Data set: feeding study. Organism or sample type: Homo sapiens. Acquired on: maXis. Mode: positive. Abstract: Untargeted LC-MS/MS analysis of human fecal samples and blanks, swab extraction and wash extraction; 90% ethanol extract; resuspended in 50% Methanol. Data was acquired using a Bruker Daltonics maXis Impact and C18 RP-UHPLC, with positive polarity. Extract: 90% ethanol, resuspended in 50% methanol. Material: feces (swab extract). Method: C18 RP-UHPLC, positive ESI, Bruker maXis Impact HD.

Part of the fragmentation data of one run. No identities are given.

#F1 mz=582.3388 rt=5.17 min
#1 MZ 133.082; height 100.0
#2 MZ 89.058; height 72.7
#3 MZ 177.107; height 44.8
#4 MZ 102.065; height 33.2
#5 MZ 124.077; height 32.7
#6 MZ 73.027; height 18.9
#7 MZ 146.090; height 16.3
#8 MZ 80.053; height 15.2
#9 MZ 87.042; height 14.7
#10 MZ 144.073; height 11.5

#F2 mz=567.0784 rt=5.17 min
#1 MZ 133.082; height 100.0
#2 MZ 89.058; height 77.3
#3 MZ 177.107; height 35.9
#4 MZ 102.065; height 35.3
#5 MZ 124.077; height 33.4
#6 MZ 73.027; height 20.1
#7 MZ 80.053; height 17.6
#8 MZ 87.042; height 16.2
#9 MZ 146.090; height 13.8
#10 MZ 155.095; height 8.3

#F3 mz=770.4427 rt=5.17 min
#1 MZ 133.082; height 100.0
#2 MZ 89.057; height 57.0
#3 MZ 177.107; height 44.1
#4 MZ 124.077; height 28.3
#5 MZ 102.065; height 26.2
#6 MZ 155.094; height 14.8
#7 MZ 146.090; height 14.2
#8 MZ 87.042; height 12.2
#9 MZ 221.132; height 11.7
#10 MZ 80.053; height 9.8

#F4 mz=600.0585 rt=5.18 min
#1 MZ 133.074; height 100.0
#2 MZ 89.052; height 76.0
#3 MZ 177.096; height 37.2
#4 MZ 102.058; height 36.6
#5 MZ 124.069; height 35.8
#6 MZ 73.022; height 21.3
#7 MZ 80.048; height 15.9
#8 MZ 87.037; height 15.9
#9 MZ 146.080; height 15.5
#10 MZ 155.085; height 9.8

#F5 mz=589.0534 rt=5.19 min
#1 MZ 133.074; height 100.0
#2 MZ 89.052; height 75.1
#3 MZ 102.058; height 38.2
#4 MZ 177.096; height 37.7
#5 MZ 124.069; height 36.0
#6 MZ 73.022; height 20.3
#7 MZ 87.036; height 16.4
#8 MZ 80.048; height 16.1
#9 MZ 464.175; height 14.3
#10 MZ 146.080; height 14.1

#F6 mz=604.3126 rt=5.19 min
#1 MZ 133.074; height 100.0
#2 MZ 89.052; height 71.5
#3 MZ 177.096; height 47.7
#4 MZ 102.059; height 35.4
#5 MZ 124.069; height 34.1
#6 MZ 146.081; height 18.7
#7 MZ 73.022; height 16.2
#8 MZ 80.048; height 13.6
#9 MZ 87.037; height 13.1
#10 MZ 144.064; height 11.8

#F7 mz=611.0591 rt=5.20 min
#1 MZ 133.074; height 100.0
#2 MZ 89.052; height 66.1
#3 MZ 177.096; height 36.9
#4 MZ 102.059; height 34.6
#5 MZ 124.069; height 34.4
#6 MZ 73.022; height 17.0
#7 MZ 80.048; height 15.1
#8 MZ 146.080; height 15.1
#9 MZ 87.037; height 13.9
#10 MZ 155.085; height 10.5

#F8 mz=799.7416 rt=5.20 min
#1 MZ 133.074; height 100.0
#2 MZ 89.052; height 55.2
#3 MZ 177.096; height 50.1
#4 MZ 124.069; height 28.0
#5 MZ 102.058; height 23.8
#6 MZ 146.080; height 16.6
#7 MZ 155.085; height 14.4
#8 MZ 87.036; height 12.6
#9 MZ 166.075; height 11.2
#10 MZ 221.118; height 10.8

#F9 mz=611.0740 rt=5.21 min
#1 MZ 133.076; height 100.0
#2 MZ 89.053; height 73.3
#3 MZ 177.098; height 36.9
#4 MZ 102.060; height 36.4
#5 MZ 124.071; height 35.0
#6 MZ 73.024; height 20.1
#7 MZ 80.049; height 18.8
#8 MZ 87.038; height 16.3
#9 MZ 146.083; height 15.8
#10 MZ 155.087; height 10.0

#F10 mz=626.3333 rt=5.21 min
#1 MZ 133.076; height 100.0
#2 MZ 89.053; height 65.5
#3 MZ 177.098; height 45.2
#4 MZ 124.071; height 32.7
#5 MZ 102.060; height 31.4
#6 MZ 146.082; height 18.1
#7 MZ 73.024; height 14.4
#8 MZ 87.038; height 14.2
#9 MZ 80.049; height 13.5
#10 MZ 144.066; height 12.5

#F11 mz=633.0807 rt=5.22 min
#1 MZ 133.076; height 100.0
#2 MZ 89.053; height 63.4
#3 MZ 177.098; height 39.5
#4 MZ 124.071; height 35.7
#5 MZ 102.060; height 34.1
#6 MZ 146.083; height 16.6
#7 MZ 73.023; height 14.9
#8 MZ 80.049; height 14.0
#9 MZ 87.038; height 14.0
#10 MZ 155.087; height 11.6

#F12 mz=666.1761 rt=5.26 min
#1 MZ 133.090; height 100.0
#2 MZ 89.063; height 66.9
#3 MZ 177.118; height 38.3
#4 MZ 102.071; height 37.0
#5 MZ 124.085; height 36.2
#6 MZ 73.031; height 17.0
#7 MZ 146.099; height 16.8
#8 MZ 87.047; height 16.0
#9 MZ 80.058; height 14.8
#10 MZ 155.104; height 11.7

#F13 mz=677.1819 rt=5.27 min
#1 MZ 133.090; height 100.0
#2 MZ 89.063; height 62.3
#3 MZ 177.118; height 39.3
#4 MZ 124.085; height 37.2
#5 MZ 102.071; height 34.3
#6 MZ 146.099; height 17.4
#7 MZ 73.031; height 14.7
#8 MZ 87.047; height 14.0
#9 MZ 155.104; height 13.0
#10 MZ 80.058; height 12.7

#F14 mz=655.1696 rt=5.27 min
#1 MZ 133.090; height 100.0
#2 MZ 89.063; height 62.9
#3 MZ 124.085; height 39.0
#4 MZ 102.071; height 37.1
#5 MZ 177.118; height 37.0
#6 MZ 146.099; height 17.9
#7 MZ 73.031; height 16.0
#8 MZ 80.058; height 16.0
#9 MZ 87.047; height 14.0
#10 MZ 155.104; height 11.4

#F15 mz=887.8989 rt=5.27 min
#1 MZ 133.090; height 100.0
#2 MZ 177.118; height 51.0
#3 MZ 89.063; height 47.6
#4 MZ 124.085; height 26.6
#5 MZ 102.071; height 23.9
#6 MZ 146.099; height 16.2
#7 MZ 155.104; height 15.7
#8 MZ 87.047; height 12.3
#9 MZ 221.146; height 11.9
#10 MZ 131.075; height 9.1

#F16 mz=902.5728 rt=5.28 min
#1 MZ 133.090; height 100.0
#2 MZ 177.118; height 51.5
#3 MZ 89.063; height 49.6
#4 MZ 124.085; height 26.8
#5 MZ 102.071; height 20.6
#6 MZ 146.099; height 19.5
#7 MZ 155.104; height 15.5
#8 MZ 221.146; height 13.0
#9 MZ 87.047; height 12.9
#10 MZ 131.075; height 8.7

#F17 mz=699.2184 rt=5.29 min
#1 MZ 133.095; height 100.0
#2 MZ 89.066; height 61.2
#3 MZ 177.124; height 39.9
#4 MZ 124.089; height 38.1
#5 MZ 102.074; height 34.7
#6 MZ 146.103; height 18.5
#7 MZ 87.050; height 14.9
#8 MZ 73.034; height 14.3
#9 MZ 155.109; height 13.1
#10 MZ 80.060; height 13.0

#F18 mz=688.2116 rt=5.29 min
#1 MZ 133.094; height 100.0
#2 MZ 89.066; height 60.9
#3 MZ 177.124; height 38.4
#4 MZ 124.089; height 37.5
#5 MZ 102.074; height 36.6
#6 MZ 146.103; height 18.2
#7 MZ 80.060; height 14.3
#8 MZ 87.050; height 13.9
#9 MZ 73.034; height 13.8
#10 MZ 155.109; height 13.0

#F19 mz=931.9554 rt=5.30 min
#1 MZ 133.094; height 100.0
#2 MZ 89.066; height 50.6
#3 MZ 177.123; height 50.6
#4 MZ 124.089; height 25.8
#5 MZ 102.074; height 19.8
#6 MZ 146.103; height 18.6
#7 MZ 155.109; height 15.4
#8 MZ 221.152; height 13.0
#9 MZ 87.050; height 13.0
#10 MZ 131.079; height 9.0

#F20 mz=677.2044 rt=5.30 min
#1 MZ 133.094; height 100.0
#2 MZ 89.066; height 64.3
#3 MZ 177.123; height 38.9
#4 MZ 124.089; height 38.1
#5 MZ 102.074; height 38.1
#6 MZ 146.103; height 18.1
#7 MZ 80.060; height 16.0
#8 MZ 87.050; height 14.8
#9 MZ 73.034; height 13.0
#10 MZ 155.109; height 11.3

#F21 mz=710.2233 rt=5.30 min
#1 MZ 133.094; height 100.0
#2 MZ 89.066; height 58.3
#3 MZ 177.123; height 41.7
#4 MZ 124.089; height 38.5
#5 MZ 102.074; height 33.4
#6 MZ 146.103; height 19.3
#7 MZ 87.050; height 14.4
#8 MZ 155.109; height 13.3
#9 MZ 73.034; height 13.1
#10 MZ 80.060; height 12.5

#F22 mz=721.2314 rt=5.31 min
#1 MZ 133.094; height 100.0
#2 MZ 89.066; height 60.4
#3 MZ 177.123; height 39.8
#4 MZ 124.088; height 37.1
#5 MZ 102.074; height 34.1
#6 MZ 146.103; height 18.3
#7 MZ 87.050; height 16.1
#8 MZ 73.034; height 13.7
#9 MZ 155.109; height 13.3
#10 MZ 80.060; height 12.3

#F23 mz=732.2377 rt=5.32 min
#1 MZ 133.094; height 100.0
#2 MZ 89.066; height 56.2
#3 MZ 177.123; height 42.8
#4 MZ 124.088; height 37.7
#5 MZ 102.074; height 31.2
#6 MZ 146.103; height 19.0
#7 MZ 87.050; height 14.2
#8 MZ 155.109; height 14.2
#9 MZ 80.060; height 11.6
#10 MZ 73.034; height 11.3

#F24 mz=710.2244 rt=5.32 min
#1 MZ 133.094; height 100.0
#2 MZ 89.066; height 62.0
#3 MZ 177.123; height 42.6
#4 MZ 124.088; height 38.6
#5 MZ 102.074; height 38.3
#6 MZ 146.103; height 20.9
#7 MZ 155.109; height 14.8
#8 MZ 87.050; height 14.6
#9 MZ 80.060; height 13.9
#10 MZ 73.033; height 13.7

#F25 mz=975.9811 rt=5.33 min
#1 MZ 133.094; height 100.0
#2 MZ 177.123; height 50.6
#3 MZ 89.066; height 47.0
#4 MZ 124.088; height 24.4
#5 MZ 146.103; height 18.7
#6 MZ 102.074; height 18.3
#7 MZ 221.152; height 14.6
#8 MZ 155.109; height 14.5
#9 MZ 87.050; height 13.5
#10 MZ 131.078; height 9.4

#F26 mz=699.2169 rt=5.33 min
#1 MZ 133.094; height 100.0
#2 MZ 89.066; height 65.5
#3 MZ 124.088; height 42.0
#4 MZ 177.123; height 40.4
#5 MZ 102.074; height 37.6
#6 MZ 146.103; height 20.6
#7 MZ 155.108; height 15.7
#8 MZ 80.060; height 15.1
#9 MZ 87.050; height 14.3
#10 MZ 73.034; height 13.3

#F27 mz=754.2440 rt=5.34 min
#1 MZ 133.093; height 100.0
#2 MZ 89.065; height 58.6
#3 MZ 177.121; height 42.4
#4 MZ 124.087; height 37.5
#5 MZ 102.073; height 32.1
#6 MZ 146.101; height 19.6
#7 MZ 87.049; height 16.0
#8 MZ 155.107; height 14.1
#9 MZ 73.033; height 12.3
#10 MZ 80.059; height 12.3

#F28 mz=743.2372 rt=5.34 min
#1 MZ 133.092; height 100.0
#2 MZ 89.065; height 57.4
#3 MZ 177.121; height 41.9
#4 MZ 124.087; height 36.9
#5 MZ 102.073; height 31.9
#6 MZ 146.101; height 20.2
#7 MZ 87.049; height 15.6
#8 MZ 155.107; height 14.5
#9 MZ 80.059; height 11.6
#10 MZ 73.033; height 11.5

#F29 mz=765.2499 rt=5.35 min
#1 MZ 133.093; height 100.0
#2 MZ 89.065; height 55.8
#3 MZ 177.121; height 43.5
#4 MZ 124.087; height 37.0
#5 MZ 102.073; height 32.0
#6 MZ 146.101; height 20.6
#7 MZ 155.107; height 14.8
#8 MZ 87.049; height 14.5
#9 MZ 80.059; height 10.9
#10 MZ 73.033; height 10.7

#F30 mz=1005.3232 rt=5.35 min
#1 MZ 133.093; height 100.0
#2 MZ 177.121; height 54.1
#3 MZ 89.065; height 45.7
#4 MZ 124.087; height 23.9
#5 MZ 146.101; height 17.8
#6 MZ 102.073; height 17.3
#7 MZ 221.149; height 15.7
#8 MZ 155.107; height 14.1
#9 MZ 87.049; height 13.5
#10 MZ 175.105; height 9.8

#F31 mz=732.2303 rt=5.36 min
#1 MZ 133.093; height 100.0
#2 MZ 89.064; height 59.6
#3 MZ 177.121; height 43.7
#4 MZ 124.087; height 40.0
#5 MZ 102.073; height 36.3
#6 MZ 146.101; height 20.7
#7 MZ 87.049; height 14.9
#8 MZ 155.107; height 14.9
#9 MZ 80.059; height 13.7
#10 MZ 73.033; height 11.2

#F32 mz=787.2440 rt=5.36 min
#1 MZ 133.089; height 100.0
#2 MZ 89.062; height 57.1
#3 MZ 177.116; height 44.4
#4 MZ 124.084; height 37.1
#5 MZ 102.070; height 31.7
#6 MZ 146.097; height 20.6
#7 MZ 87.047; height 15.6
#8 MZ 155.103; height 15.0
#9 MZ 80.057; height 11.1
#10 MZ 73.031; height 10.4

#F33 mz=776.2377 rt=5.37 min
#1 MZ 133.089; height 100.0
#2 MZ 89.062; height 53.1
#3 MZ 177.116; height 43.7
#4 MZ 124.084; height 36.5
#5 MZ 102.070; height 33.2
#6 MZ 146.097; height 22.0
#7 MZ 155.103; height 15.2
#8 MZ 87.046; height 14.3
#9 MZ 80.057; height 11.6
#10 MZ 73.031; height 10.3

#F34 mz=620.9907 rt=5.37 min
#1 MZ 133.089; height 100.0
#2 MZ 89.062; height 72.7
#3 MZ 102.070; height 42.8
#4 MZ 124.084; height 40.7
#5 MZ 177.116; height 36.5
#6 MZ 73.031; height 21.3
#7 MZ 80.057; height 18.3
#8 MZ 87.047; height 17.6
#9 MZ 146.097; height 17.4
#10 MZ 155.103; height 10.8

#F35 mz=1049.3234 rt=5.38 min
#1 MZ 133.089; height 100.0
#2 MZ 177.116; height 53.9
#3 MZ 89.062; height 44.1
#4 MZ 124.084; height 22.0
#5 MZ 146.097; height 17.9
#6 MZ 102.070; height 15.0
#7 MZ 221.143; height 14.8
#8 MZ 87.047; height 13.1
#9 MZ 155.103; height 13.0
#10 MZ 131.073; height 10.7

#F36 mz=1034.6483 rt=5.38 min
#1 MZ 133.089; height 100.0
#2 MZ 177.116; height 55.3
#3 MZ 89.062; height 46.6
#4 MZ 124.084; height 23.2
#5 MZ 146.097; height 18.3
#6 MZ 102.070; height 17.2
#7 MZ 87.047; height 16.2
#8 MZ 221.143; height 15.0
#9 MZ 155.102; height 12.6
#10 MZ 168.111; height 10.3

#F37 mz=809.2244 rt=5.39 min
#1 MZ 133.083; height 100.0
#2 MZ 89.058; height 52.9
#3 MZ 177.109; height 44.3
#4 MZ 124.078; height 36.9
#5 MZ 102.066; height 29.7
#6 MZ 146.091; height 21.7
#7 MZ 155.096; height 15.3
#8 MZ 87.043; height 14.4
#9 MZ 80.054; height 10.1
#10 MZ 221.134; height 9.8

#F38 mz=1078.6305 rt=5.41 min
#1 MZ 133.084; height 100.0
#2 MZ 177.109; height 53.1
#3 MZ 89.058; height 45.1
#4 MZ 124.078; height 21.2
#5 MZ 146.091; height 17.1
#6 MZ 102.066; height 14.5
#7 MZ 221.134; height 14.5
#8 MZ 87.043; height 12.8
#9 MZ 155.096; height 12.1
#10 MZ 175.093; height 11.1

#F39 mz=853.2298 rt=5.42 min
#1 MZ 133.080; height 100.0
#2 MZ 89.056; height 52.0
#3 MZ 177.105; height 47.6
#4 MZ 124.076; height 34.0
#5 MZ 102.064; height 27.0
#6 MZ 146.088; height 22.2
#7 MZ 155.093; height 14.7
#8 MZ 87.041; height 14.4
#9 MZ 221.129; height 11.1
#10 MZ 80.052; height 9.0

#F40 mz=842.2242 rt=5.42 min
#1 MZ 133.080; height 100.0
#2 MZ 89.056; height 50.2
#3 MZ 177.105; height 45.5
#4 MZ 124.076; height 35.1
#5 MZ 102.064; height 28.5
#6 MZ 146.088; height 21.9
#7 MZ 155.093; height 15.4
#8 MZ 87.041; height 13.9
#9 MZ 221.129; height 10.4
#10 MZ 80.052; height 8.8

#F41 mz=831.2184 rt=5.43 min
#1 MZ 133.080; height 100.0
#2 MZ 89.056; height 53.4
#3 MZ 177.105; height 41.6
#4 MZ 124.075; height 35.5
#5 MZ 102.064; height 29.0
#6 MZ 146.088; height 21.3
#7 MZ 87.041; height 14.9
#8 MZ 155.093; height 14.0
#9 MZ 73.026; height 9.8
#10 MZ 221.129; height 9.5

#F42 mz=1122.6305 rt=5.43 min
#1 MZ 133.080; height 100.0
#2 MZ 177.105; height 51.5
#3 MZ 89.056; height 41.6
#4 MZ 124.076; height 20.0
#5 MZ 146.088; height 16.6
#6 MZ 221.129; height 15.1
#7 MZ 87.041; height 14.3
#8 MZ 102.064; height 12.9
#9 MZ 131.065; height 11.0
#10 MZ 175.089; height 10.5

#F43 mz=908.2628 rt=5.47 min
#1 MZ 133.081; height 100.0
#2 MZ 177.105; height 49.4
#3 MZ 89.057; height 47.8
#4 MZ 124.076; height 32.5
#5 MZ 102.064; height 22.7
#6 MZ 146.088; height 22.6
#7 MZ 155.093; height 15.0
#8 MZ 87.041; height 13.6
#9 MZ 221.129; height 11.7
#10 MZ 168.100; height 10.1

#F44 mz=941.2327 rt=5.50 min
#1 MZ 133.074; height 100.0
#2 MZ 177.096; height 51.9
#3 MZ 89.052; height 47.1
#4 MZ 124.070; height 30.8
#5 MZ 102.059; height 22.7
#6 MZ 146.080; height 21.0
#7 MZ 155.085; height 14.3
#8 MZ 87.037; height 14.2
#9 MZ 221.118; height 13.5
#10 MZ 168.091; height 9.6

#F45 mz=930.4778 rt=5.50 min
#1 MZ 133.074; height 100.0
#2 MZ 177.096; height 48.7
#3 MZ 89.052; height 47.2
#4 MZ 124.070; height 29.3
#5 MZ 102.059; height 24.0
#6 MZ 146.081; height 21.0
#7 MZ 87.037; height 13.8
#8 MZ 155.085; height 13.4
#9 MZ 221.118; height 12.9
#10 MZ 131.058; height 10.1

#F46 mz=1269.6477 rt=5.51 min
#1 MZ 133.074; height 100.0
#2 MZ 177.096; height 54.5
#3 MZ 89.052; height 46.3
#4 MZ 221.118; height 17.4
#5 MZ 87.037; height 15.7
#6 MZ 175.080; height 13.0
#7 MZ 124.069; height 12.2
#8 MZ 146.080; height 11.1
#9 MZ 117.081; height 10.9
#10 MZ 131.058; height 10.7

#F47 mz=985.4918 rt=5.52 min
#1 MZ 133.072; height 100.0
#2 MZ 177.094; height 53.6
#3 MZ 89.051; height 52.1
#4 MZ 124.068; height 28.1
#5 MZ 102.057; height 21.6
#6 MZ 146.079; height 21.0
#7 MZ 221.115; height 14.9
#8 MZ 87.035; height 14.6
#9 MZ 155.083; height 12.6
#10 MZ 131.057; height 9.9

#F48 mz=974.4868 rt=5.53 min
#1 MZ 133.072; height 100.0
#2 MZ 177.093; height 51.1
#3 MZ 89.051; height 46.9
#4 MZ 124.068; height 29.8
#5 MZ 102.057; height 20.2
#6 MZ 146.079; height 20.2
#7 MZ 87.035; height 14.6
#8 MZ 221.115; height 14.0
#9 MZ 155.083; height 13.7
#10 MZ 168.089; height 9.9

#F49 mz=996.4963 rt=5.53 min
#1 MZ 133.072; height 100.0
#2 MZ 177.094; height 52.1
#3 MZ 89.051; height 46.1
#4 MZ 124.068; height 27.3
#5 MZ 146.079; height 20.2
#6 MZ 102.057; height 18.8
#7 MZ 221.115; height 15.2
#8 MZ 87.036; height 14.3
#9 MZ 155.083; height 13.0
#10 MZ 131.057; height 10.1

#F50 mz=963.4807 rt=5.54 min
#1 MZ 133.072; height 100.0
#2 MZ 177.093; height 52.2
#3 MZ 89.051; height 48.9
#4 MZ 124.068; height 29.3
#5 MZ 146.079; height 22.7
#6 MZ 102.057; height 18.7
#7 MZ 87.036; height 14.7
#8 MZ 155.083; height 14.0
#9 MZ 221.115; height 12.8
#10 MZ 131.056; height 10.2

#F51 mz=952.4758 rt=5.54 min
#1 MZ 133.072; height 100.0
#2 MZ 177.094; height 50.3
#3 MZ 89.051; height 50.2
#4 MZ 124.068; height 31.5
#5 MZ 146.078; height 24.9
#6 MZ 102.057; height 21.1
#7 MZ 155.083; height 14.7
#8 MZ 221.115; height 13.7
#9 MZ 87.035; height 13.5
#10 MZ 131.057; height 10.0

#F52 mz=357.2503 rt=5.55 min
#1 MZ 357.250; height 100.0
#2 MZ 135.106; height 74.6
#3 MZ 147.105; height 67.5
#4 MZ 215.163; height 64.7
#5 MZ 133.091; height 60.1
#6 MZ 161.120; height 59.3
#7 MZ 107.077; height 57.9
#8 MZ 149.121; height 53.0
#9 MZ 121.092; height 49.4
#10 MZ 109.093; height 42.9

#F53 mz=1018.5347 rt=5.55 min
#1 MZ 133.076; height 100.0
#2 MZ 177.098; height 52.1
#3 MZ 89.053; height 47.4
#4 MZ 124.071; height 26.5
#5 MZ 146.083; height 22.1
#6 MZ 102.060; height 19.5
#7 MZ 221.121; height 14.8
#8 MZ 87.038; height 14.1
#9 MZ 155.087; height 12.3
#10 MZ 168.094; height 10.5

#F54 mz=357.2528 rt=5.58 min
#1 MZ 357.253; height 100.0
#2 MZ 147.106; height 75.6
#3 MZ 135.107; height 74.4
#4 MZ 215.164; height 72.6
#5 MZ 133.092; height 67.7
#6 MZ 161.121; height 62.9
#7 MZ 107.078; height 58.3
#8 MZ 121.093; height 56.8
#9 MZ 149.122; height 52.5
#10 MZ 175.136; height 46.1

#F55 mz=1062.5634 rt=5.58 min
#1 MZ 133.077; height 100.0
#2 MZ 177.099; height 56.2
#3 MZ 89.054; height 49.2
#4 MZ 124.072; height 22.8
#5 MZ 146.083; height 17.7
#6 MZ 221.122; height 17.2
#7 MZ 102.060; height 15.0
#8 MZ 87.039; height 12.9
#9 MZ 144.066; height 11.7
#10 MZ 155.088; height 11.4

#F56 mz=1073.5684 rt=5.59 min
#1 MZ 133.076; height 100.0
#2 MZ 177.100; height 58.4
#3 MZ 89.054; height 50.5
#4 MZ 124.072; height 19.8
#5 MZ 146.083; height 17.5
#6 MZ 221.122; height 16.0
#7 MZ 144.067; height 13.0
#8 MZ 102.061; height 12.8
#9 MZ 166.078; height 12.8
#10 MZ 87.039; height 11.0

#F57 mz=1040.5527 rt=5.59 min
#1 MZ 133.077; height 100.0
#2 MZ 177.099; height 57.6
#3 MZ 89.054; height 55.0
#4 MZ 124.072; height 24.3
#5 MZ 146.083; height 21.6
#6 MZ 221.122; height 18.4
#7 MZ 144.066; height 15.2
#8 MZ 102.061; height 14.9
#9 MZ 87.038; height 13.8
#10 MZ 155.088; height 12.4

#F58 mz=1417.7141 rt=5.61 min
#1 MZ 357.268; height 100.0
#2 MZ 358.271; height 25.1
#3 MZ 375.278; height 22.5
#4 MZ 767.557; height 7.5
#5 MZ 376.281; height 6.0
#6 MZ 865.521; height 5.6
#7 MZ 339.258; height 4.8
#8 MZ 847.514; height 4.3
#9 MZ 749.548; height 4.1
#10 MZ 768.561; height 3.9

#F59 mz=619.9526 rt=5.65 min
#1 MZ 133.088; height 100.0
#2 MZ 89.061; height 73.1
#3 MZ 177.114; height 48.7
#4 MZ 124.082; height 39.6
#5 MZ 102.069; height 35.6
#6 MZ 73.030; height 24.6
#7 MZ 146.096; height 21.5
#8 MZ 80.056; height 18.0
#9 MZ 87.046; height 17.8
#10 MZ 144.079; height 13.1

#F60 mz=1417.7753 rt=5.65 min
#1 MZ 357.283; height 100.0
#2 MZ 358.287; height 25.4
#3 MZ 375.294; height 22.9
#4 MZ 767.592; height 8.0
#5 MZ 376.298; height 7.7
#6 MZ 865.557; height 5.5
#7 MZ 339.274; height 5.4
#8 MZ 847.547; height 4.6
#9 MZ 359.291; height 3.9
#10 MZ 749.581; height 3.5
